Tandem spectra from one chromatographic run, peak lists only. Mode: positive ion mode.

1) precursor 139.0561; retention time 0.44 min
dominant (above 50% of base peak): 93.049 | major (20-50%): 121.044 / 119.038 / 137.049 / 110.039 | minor (5-20%): 95.065 / 81.049 / 139.054 / 120.042 / 94.044 / 82.045 / 96.073 / 111.041 | trace (below 5%): 92.030

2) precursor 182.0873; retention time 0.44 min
dominant (above 50% of base peak): 91.059 / 136.079 / 119.052 | major (20-50%): 131.022 / 123.047 / 95.054 / 149.034 / 107.053 / 105.050 | minor (5-20%): 154.989 / 113.013 / 148.043 / 120.985 / 173.001 / 97.972 / 131.978 / 118.069 / 138.994 / 136.979 / 156.987 / 92.060 / 154.038

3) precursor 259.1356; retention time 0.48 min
dominant (above 50% of base peak): 84.086 / 213.126 | major (20-50%): 195.116 / 170.083 | minor (5-20%): 168.105 / 114.060 / 131.023 / 130.054 / 254.054 / 149.033 / 162.063 / 122.100 / 110.075 / 259.132 / 113.012 / 214.129 / 166.089 / 144.054 / 142.053 | trace (below 5%): 152.022 / 134.102 / 170.031

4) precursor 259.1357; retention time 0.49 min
dominant (above 50% of base peak): 84.085 / 195.115 | major (20-50%): 213.126 / 170.085 | minor (5-20%): 168.105 / 142.054 / 131.023 / 114.059 / 122.102 / 130.056 / 177.031 / 86.100 / 144.053 / 84.048 / 254.058 | trace (below 5%): 149.035 / 113.011 / 213.028 / 100.081 / 166.090 / 214.125 / 161.034

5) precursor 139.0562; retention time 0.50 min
dominant (above 50% of base peak): 137.049 / 93.049 / 110.039 / 119.039 / 121.044 | minor (5-20%): 82.046 / 95.065 / 139.053 / 94.046 / 120.043 / 121.070 / 103.060 / 105.047 / 77.045 / 111.040 / 92.026 / 66.039 / 91.059 | trace (below 5%): 120.025 / 83.054

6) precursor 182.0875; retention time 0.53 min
dominant (above 50% of base peak): 91.059 / 119.053 / 136.079 | major (20-50%): 123.048 / 95.053 | minor (5-20%): 148.044 / 107.054 / 105.048 / 118.070 / 147.047 / 97.973 / 149.034 / 131.024 / 135.094 / 113.012 | trace (below 5%): 113.967 / 96.050 / 137.084

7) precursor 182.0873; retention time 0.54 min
dominant (above 50% of base peak): 91.059 / 119.053 | major (20-50%): 136.079 / 95.054 / 123.048 | minor (5-20%): 107.054 / 105.048 / 148.043 / 149.033 / 131.023 / 92.061 / 118.069 | trace (below 5%): 147.045 / 97.973 / 138.058 / 109.069

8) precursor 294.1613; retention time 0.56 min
dominant (above 50% of base peak): 222.028 / 250.022 | major (20-50%): 196.049 / 240.039 / 238.059 / 264.037 / 204.017 / 236.042 / 194.032 / 88.044 / 162.059 / 144.105 / 220.049 / 178.037 / 223.031 | minor (5-20%): 251.023 / 252.017 / 152.061 / 232.012 / 197.047 / 224.025 / 246.026

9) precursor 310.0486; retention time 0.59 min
dominant (above 50% of base peak): 238.005 / 219.995 | major (20-50%): 256.017 | minor (5-20%): 201.985 / 162.058 / 236.044 / 264.038 / 250.023 / 254.052 / 84.086 / 222.028 / 239.012 / 189.039 / 132.107 / 122.073 / 232.013 / 204.029 | trace (below 5%): 208.048 / 246.028 / 167.031 / 162.022 / 110.076

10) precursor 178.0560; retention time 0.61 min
dominant (above 50% of base peak): 150.059 | minor (5-20%): 162.058 / 132.046 / 154.988 / 70.070 / 178.053 / 81.039 / 91.020 / 172.999 / 106.034 / 112.997 / 104.054 / 113.072 / 151.058 / 116.055 / 160.051 / 160.080 / 84.085 / 149.014

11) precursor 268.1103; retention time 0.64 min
dominant (above 50% of base peak): 136.065 | major (20-50%): 137.049 | minor (5-20%): 152.060 / 137.111 / 198.017 / 110.076 / 84.086 / 266.191 / 221.167 / 244.023 | trace (below 5%): 162.056 / 216.028

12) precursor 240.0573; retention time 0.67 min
dominant (above 50% of base peak): 150.058 | major (20-50%): 162.058 | minor (5-20%): 178.053 / 132.047 / 134.064 / 81.039 / 151.062 / 136.045 | trace (below 5%): 136.078 / 180.031

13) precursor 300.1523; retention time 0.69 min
dominant (above 50% of base peak): 121.069 | major (20-50%): 150.095 | minor (5-20%): 162.058 / 122.072 / 238.004 / 151.097 / 110.075 / 282.135 / 84.085 / 178.056 / 166.079 / 93.075 | trace (below 5%): 136.065 / 219.992 / 238.060 / 152.064 / 143.125 / 298.129

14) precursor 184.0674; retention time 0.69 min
dominant (above 50% of base peak): 148.042 | major (20-50%): 91.059 / 136.079 / 119.053 / 97.974 / 166.053 / 95.054 | minor (5-20%): 105.049 / 113.968 / 123.047 / 118.947 / 138.061 / 104.112 / 120.049 / 149.043 / 173.001 / 131.978 / 174.985 | trace (below 5%): 176.984 / 141.966

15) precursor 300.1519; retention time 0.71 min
dominant (above 50% of base peak): 121.069 | major (20-50%): 150.095 | minor (5-20%): 162.058 / 238.005 / 282.137 / 122.072 / 84.085 / 110.077 / 219.996 / 151.094 / 256.014 / 150.058 / 152.069 | trace (below 5%): 283.137 / 103.059 / 300.156

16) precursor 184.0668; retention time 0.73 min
dominant (above 50% of base peak): 148.043 | major (20-50%): 91.059 | minor (5-20%): 97.973 / 166.053 / 123.048 / 136.079 / 113.967 / 138.058 / 107.053 / 149.047 / 92.055 / 95.053 / 122.028 / 120.047 / 84.085 / 138.995 / 118.946 / 119.052 / 131.978 | trace (below 5%): 176.984 / 174.991 / 108.050

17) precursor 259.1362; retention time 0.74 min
dominant (above 50% of base peak): 84.085 / 150.059 | major (20-50%): 195.116 / 213.128 / 86.102 / 162.059 | minor (5-20%): 142.053 / 126.071 / 215.140 / 84.049 / 170.086 / 254.037 / 193.100 / 114.059 / 178.054 / 129.107 / 130.089 / 204.032 / 127.056 / 168.106 / 98.100 / 100.025

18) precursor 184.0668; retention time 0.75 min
dominant (above 50% of base peak): 148.043 | minor (5-20%): 166.053 / 97.973 / 113.967 / 91.059 / 149.047 / 95.055 / 136.079 / 138.057 / 123.048 / 136.957 | trace (below 5%): 131.979 / 118.946 / 119.055

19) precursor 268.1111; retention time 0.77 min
dominant (above 50% of base peak): 136.066 | minor (5-20%): 137.050 / 152.061 | trace (below 5%): 221.167

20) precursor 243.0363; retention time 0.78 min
dominant (above 50% of base peak): 162.058 | major (20-50%): 134.063 / 208.033 / 151.062 / 226.042 / 150.059 | minor (5-20%): 190.020 / 163.060 / 144.050 / 238.004 / 194.033 / 116.051 / 218.016 / 172.007 / 188.038 / 133.055 / 236.024 / 106.068 / 132.049 / 127.055 / 192.051 / 200.006

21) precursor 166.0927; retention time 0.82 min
dominant (above 50% of base peak): 120.085 / 103.058 | minor (5-20%): 105.049 / 91.059 / 93.075 / 79.059 | trace (below 5%): 104.060 / 95.054 / 121.088 / 77.044

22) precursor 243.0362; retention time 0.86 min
dominant (above 50% of base peak): 162.058 | major (20-50%): 208.032 / 134.063 | minor (5-20%): 226.042 / 190.021 / 236.026 / 172.009 / 150.059 / 144.051 / 151.062 / 163.061 / 116.053 / 238.004 / 188.038 / 218.015 / 200.007 / 189.014 | trace (below 5%): 185.047 / 133.056 / 219.995 / 178.053 / 106.070

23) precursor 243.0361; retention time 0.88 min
dominant (above 50% of base peak): 162.058 | major (20-50%): 134.063 / 208.031 | minor (5-20%): 190.020 / 226.041 / 236.026 / 151.062 / 172.010 / 144.050 / 116.054 / 163.062 / 238.006 / 200.005 / 150.057 / 188.037 / 218.014 / 185.042 / 199.045 | trace (below 5%): 132.048 / 219.995 / 207.026

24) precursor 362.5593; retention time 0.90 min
dominant (above 50% of base peak): 162.059 | major (20-50%): 238.004 / 208.048 / 254.035 / 150.059 | minor (5-20%): 178.054 / 219.996 / 199.043 / 235.966 / 236.026 / 200.005 / 200.031 / 218.015 / 256.015 / 216.046 / 280.015 / 207.972 / 136.065 / 301.990 / 226.042 / 134.065 / 267.989

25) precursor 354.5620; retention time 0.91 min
dominant (above 50% of base peak): 162.059 / 208.048 | major (20-50%): 199.043 / 238.005 | minor (5-20%): 219.997 / 134.064 / 256.013 / 163.063 / 254.037 / 236.026 / 230.043 / 185.044 / 280.015 / 190.018 / 150.058 / 200.005 / 194.047 / 243.028 | trace (below 5%): 172.011 / 190.039 / 206.046 / 226.039

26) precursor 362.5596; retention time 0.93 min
dominant (above 50% of base peak): 162.058 | major (20-50%): 238.006 / 208.047 / 150.058 / 254.035 / 178.053 / 199.044 / 236.024 | minor (5-20%): 219.995 / 200.030 / 134.064 / 256.015 / 163.061 / 162.021 / 280.017 / 207.975 / 267.992 / 249.982 / 218.016 / 200.006 / 216.044 / 253.978

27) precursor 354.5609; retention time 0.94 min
dominant (above 50% of base peak): 162.058 / 208.046 | major (20-50%): 199.042 / 238.005 / 254.036 / 219.995 | minor (5-20%): 256.017 / 218.016 / 190.035 / 134.064 / 163.062 / 236.028 / 185.042 / 226.041 / 120.086 / 230.041 / 150.058 / 280.017 | trace (below 5%): 172.012 / 201.987 / 110.074 / 194.049

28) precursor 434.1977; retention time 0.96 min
dominant (above 50% of base peak): 169.100 / 201.073 / 392.180 / 127.091 | major (20-50%): 323.157 / 162.058 / 306.128 / 374.164 / 416.180 / 150.059 / 246.037 | minor (5-20%): 289.172 / 257.198 / 129.141 / 272.140 / 240.172 / 389.175 / 282.136 / 235.058 / 112.045 / 151.086 / 121.069

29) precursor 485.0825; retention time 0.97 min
dominant (above 50% of base peak): 246.039 / 262.034 | major (20-50%): 245.032 | minor (5-20%): 247.041 / 200.035 / 162.060 / 178.053 / 280.012 / 238.007 / 263.036 / 383.020 / 242.027 / 310.066 / 150.058 / 173.050 / 266.030 / 204.025 | trace (below 5%): 156.085 / 218.043 / 254.050 / 186.019 / 401.033

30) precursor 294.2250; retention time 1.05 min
dominant (above 50% of base peak): 206.121 | major (20-50%): 107.052 | minor (5-20%): 120.085 / 207.123 / 72.086 / 84.086 / 277.194 / 149.062 / 270.031 / 158.063 / 151.090 / 110.074 / 254.033 / 252.013 / 136.077 / 160.040 / 150.058 / 85.086 / 122.072 | trace (below 5%): 159.089

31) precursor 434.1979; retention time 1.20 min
dominant (above 50% of base peak): 169.101 / 201.072 | major (20-50%): 392.180 / 127.090 / 323.159 / 416.176 | minor (5-20%): 306.131 / 257.199 / 289.170 / 417.165 / 374.169 / 215.087 / 272.144 / 393.187 / 159.061 / 183.117 / 267.186 / 240.172 / 304.116 / 112.043 / 235.057 / 72.086

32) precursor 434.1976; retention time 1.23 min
dominant (above 50% of base peak): 169.101 / 201.072 / 392.179 | major (20-50%): 127.090 / 323.159 / 257.199 / 416.176 / 272.146 / 240.170 | minor (5-20%): 289.170 / 374.170 / 159.063 / 183.115 / 306.134 / 304.118 / 266.101 / 235.057 / 112.116 / 112.043 / 375.154 / 215.092 / 347.157

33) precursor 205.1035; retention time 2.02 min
dominant (above 50% of base peak): 146.064 / 118.069 / 144.084 / 143.076 | major (20-50%): 132.084 / 142.068 / 115.058 / 159.096 / 170.064 | minor (5-20%): 130.069 / 188.074 / 91.059 / 117.061 / 174.987 / 119.070 / 147.067 / 155.062 | trace (below 5%): 184.973 / 162.058

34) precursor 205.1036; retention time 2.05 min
dominant (above 50% of base peak): 118.069 / 146.064 | major (20-50%): 143.077 / 144.084 / 132.085 / 130.070 / 142.069 / 115.058 | minor (5-20%): 159.096 / 170.063 / 188.074 / 117.062 / 174.987 / 147.065 / 155.063 / 119.073 / 91.058 / 160.078 | trace (below 5%): 156.977 / 145.087

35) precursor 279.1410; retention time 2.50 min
dominant (above 50% of base peak): 136.080 | major (20-50%): 116.074 / 119.053 | minor (5-20%): 91.059 / 70.071 / 118.091 / 137.082 / 100.081 / 110.074 / 123.083 / 120.050 | trace (below 5%): 118.069 / 235.953 / 151.042 / 169.935 / 107.055 / 234.956 / 120.084

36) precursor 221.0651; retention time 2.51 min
dominant (above 50% of base peak): 186.094 / 185.085 / 108.072 | major (20-50%): 107.064 | minor (5-20%): 221.063 / 159.082 / 187.099 | trace (below 5%): 109.078 / 81.064 / 169.066

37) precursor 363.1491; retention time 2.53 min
dominant (above 50% of base peak): 304.095 | major (20-50%): 278.116 / 260.104 | minor (5-20%): 305.100 / 232.112 / 86.040 / 261.112 / 279.118 / 150.058 | trace (below 5%): 110.074 / 231.080

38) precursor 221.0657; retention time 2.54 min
dominant (above 50% of base peak): 186.093 / 185.084 / 108.072 | major (20-50%): 107.064 / 221.062 | minor (5-20%): 176.985 / 170.075 / 130.067 / 109.073 | trace (below 5%): 84.086 / 174.990

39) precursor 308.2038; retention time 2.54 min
dominant (above 50% of base peak): 137.111 / 264.209 / 221.168 | major (20-50%): 266.188 / 239.026 / 257.035 | minor (5-20%): 220.185 / 84.085 / 262.195 / 265.211 / 290.187 / 163.129 / 267.191 / 121.032 / 221.014 / 264.910 / 130.090 / 86.102 / 70.071 / 222.169 / 149.110 / 164.130

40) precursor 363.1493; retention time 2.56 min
dominant (above 50% of base peak): 304.095 | major (20-50%): 278.116 / 260.106 | minor (5-20%): 86.040 / 305.097 / 232.108 / 176.073 / 150.056 / 279.115 | trace (below 5%): 167.110 / 205.100 / 276.102 / 233.095 / 110.074

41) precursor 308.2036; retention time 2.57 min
dominant (above 50% of base peak): 137.111 / 264.209 | major (20-50%): 266.187 / 257.035 / 221.167 / 239.023 | minor (5-20%): 221.014 / 265.213 / 100.079 / 267.186 / 138.116 / 84.086 / 220.183 / 129.107 / 86.102 / 130.090 / 262.192 / 101.084 / 120.085 / 150.062 | trace (below 5%): 110.076 / 128.111

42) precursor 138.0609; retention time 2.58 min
dominant (above 50% of base peak): 138.059 | major (20-50%): 78.038 / 96.049 / 79.046 | minor (5-20%): 124.042 / 108.048 / 80.055 | trace (below 5%): 136.042

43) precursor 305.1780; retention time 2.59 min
dominant (above 50% of base peak): 100.080 | major (20-50%): 146.085 / 137.111 / 264.209 / 266.189 | minor (5-20%): 221.169 / 84.087 / 239.024 / 263.907 / 303.012 / 257.037 / 132.105 / 221.014 / 259.167 / 110.073 / 156.069 / 262.197 / 215.142 / 128.074 / 101.085 / 82.070 / 130.088

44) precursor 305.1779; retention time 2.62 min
dominant (above 50% of base peak): 100.080 | major (20-50%): 137.111 / 146.086 / 264.210 | minor (5-20%): 221.167 / 266.189 / 84.085 / 239.025 / 132.107 / 82.071 / 126.095 / 262.194 / 257.035 / 263.906 / 259.165 / 130.091 / 169.136 / 110.074 / 215.142 / 136.081 / 303.011 / 220.183

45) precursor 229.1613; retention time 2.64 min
dominant (above 50% of base peak): 116.074 / 86.101 | major (20-50%): 70.071 | minor (5-20%): 163.077 / 149.064 / 72.087 / 84.086 | trace (below 5%): 69.076

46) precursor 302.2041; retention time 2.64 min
dominant (above 50% of base peak): 100.080 / 102.095 | major (20-50%): 146.086 / 123.121 / 84.085 | minor (5-20%): 86.101 / 162.060 / 110.074 / 128.112 / 258.117 / 129.107 / 187.111 / 74.066 / 81.076 / 145.101 / 136.078 / 125.064 / 142.091 / 146.065 / 240.078 / 82.071 / 126.095

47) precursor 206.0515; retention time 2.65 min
dominant (above 50% of base peak): 178.053 / 132.048 | major (20-50%): 148.042 | minor (5-20%): 160.043 / 174.988 / 162.058 / 156.977 / 179.056 / 84.964 | trace (below 5%): 133.051

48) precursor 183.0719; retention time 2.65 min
dominant (above 50% of base peak): 123.048 / 137.064 | major (20-50%): 97.973 | minor (5-20%): 91.059 / 109.070 / 176.984 / 174.989 / 113.968 / 105.049 / 131.979 / 69.003 / 95.052 / 119.053 / 94.048 / 150.957 / 156.981 | trace (below 5%): 138.062

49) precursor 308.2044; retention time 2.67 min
dominant (above 50% of base peak): 137.111 / 264.210 | major (20-50%): 221.168 / 266.189 | minor (5-20%): 262.194 / 220.184 / 138.113 / 265.211 / 100.080 / 222.199 / 205.173 / 86.101 / 222.174 / 84.085 / 257.035 | trace (below 5%): 221.016 / 239.026 / 267.192 / 290.188

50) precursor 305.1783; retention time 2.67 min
dominant (above 50% of base peak): 100.080 / 137.112 | major (20-50%): 264.209 / 146.084 / 221.168 / 266.188 | minor (5-20%): 262.193 / 132.106 / 259.166 / 86.100 / 220.182 / 215.141 / 82.071 / 84.085 / 125.064 / 222.198 / 303.016 / 239.026 / 257.038 | trace (below 5%): 152.076 / 72.086 / 128.109

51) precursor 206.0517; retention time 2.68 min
dominant (above 50% of base peak): 178.053 / 132.048 | major (20-50%): 160.042 / 148.043 | minor (5-20%): 162.057 / 104.054 / 179.056 / 174.988 / 118.068 / 156.978 | trace (below 5%): 105.039 / 84.083

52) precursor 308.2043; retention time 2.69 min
dominant (above 50% of base peak): 137.111 / 264.210 | major (20-50%): 221.167 / 266.189 | minor (5-20%): 262.194 / 220.183 / 265.212 / 138.114 / 84.086 / 205.174 / 222.171 / 222.199 / 246.200 | trace (below 5%): 267.192 / 150.118 / 86.101 / 290.186

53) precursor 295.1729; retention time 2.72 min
dominant (above 50% of base peak): 136.066 / 86.101 | major (20-50%): 164.097 / 84.086 | minor (5-20%): 107.053 / 206.118 / 293.152 / 152.072 / 72.087 / 165.060 / 116.077 / 156.081 / 110.076 / 162.059 / 163.087 / 158.064 / 278.193 / 251.143 / 189.116 / 146.064 / 182.082 / 149.061

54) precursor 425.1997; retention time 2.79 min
dominant (above 50% of base peak): 389.172 | major (20-50%): 214.109 / 232.121 / 390.175 / 196.099 | minor (5-20%): 263.140 / 215.114 / 178.090 / 162.057 / 116.074 / 166.061 / 407.181 / 130.090 / 130.054 / 70.070 / 110.073 / 341.151 / 292.119 / 84.087 / 197.108 / 153.105 / 345.144

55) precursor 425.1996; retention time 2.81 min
dominant (above 50% of base peak): 389.172 | major (20-50%): 214.111 / 144.084 / 196.100 / 162.060 | minor (5-20%): 390.176 / 232.121 / 217.100 / 425.198 / 407.187 / 282.031 / 263.141 / 116.074 / 292.119 / 275.140 / 341.151 / 208.064 / 142.089 / 112.081 / 156.080 / 264.022 / 136.080

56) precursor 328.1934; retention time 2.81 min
dominant (above 50% of base peak): 162.058 | major (20-50%): 282.031 | minor (5-20%): 264.020 / 282.183 / 110.075 / 238.042 / 246.011 / 256.052 / 220.031 / 202.020 / 163.061 / 210.045 / 254.034 / 208.066 | trace (below 5%): 192.037 / 134.064 / 236.026 / 144.048

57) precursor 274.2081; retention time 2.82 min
dominant (above 50% of base peak): 256.192 / 162.059 / 196.173 | major (20-50%): 194.193 / 238.183 | minor (5-20%): 220.173 / 184.079 / 210.046 / 169.080 / 197.173 / 156.081 / 228.055 / 84.086 / 264.020 / 146.067 / 256.052 / 202.088 / 257.193 / 215.084 / 246.008 / 234.956 / 202.021

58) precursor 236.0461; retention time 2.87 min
dominant (above 50% of base peak): 162.058 | major (20-50%): 161.050 / 144.049 | minor (5-20%): 134.064 / 210.046 / 133.056 / 202.022 / 163.062 / 116.054 / 178.054 / 148.042 / 220.030 / 146.063 / 176.074 / 208.009 / 228.057 / 107.054 / 205.992 / 226.020 | trace (below 5%): 217.996 / 192.036 / 105.062

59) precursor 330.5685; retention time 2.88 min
dominant (above 50% of base peak): 162.059 | major (20-50%): 282.031 | minor (5-20%): 264.020 / 238.041 / 256.052 / 202.020 / 163.061 / 220.031 / 210.047 / 246.010 / 254.035 / 144.048 / 190.053 / 300.041 | trace (below 5%): 228.058 / 192.037 / 208.063 / 283.035

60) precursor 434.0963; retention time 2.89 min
dominant (above 50% of base peak): 230.045 | major (20-50%): 162.058 / 282.031 | minor (5-20%): 264.021 / 208.063 / 190.053 / 231.048 | trace (below 5%): 163.061 / 246.010

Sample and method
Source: Mus musculus
Instrument: impact
Preparation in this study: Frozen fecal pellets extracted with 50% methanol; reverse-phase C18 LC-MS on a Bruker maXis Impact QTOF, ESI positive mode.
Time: day 90 post-infection
Material: feces
Health: Chagas disease (infected)
Infection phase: post
Extract: 50% methanol
Treatment: Trypanosoma cruzi infection (CL+Luc)
Method: LC-MS C18 positive ESI, maXis Impact
Latitude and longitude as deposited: 32.84 N, 117.26 W
Tags: Chagas, fecal, Trypanosoma cruzi
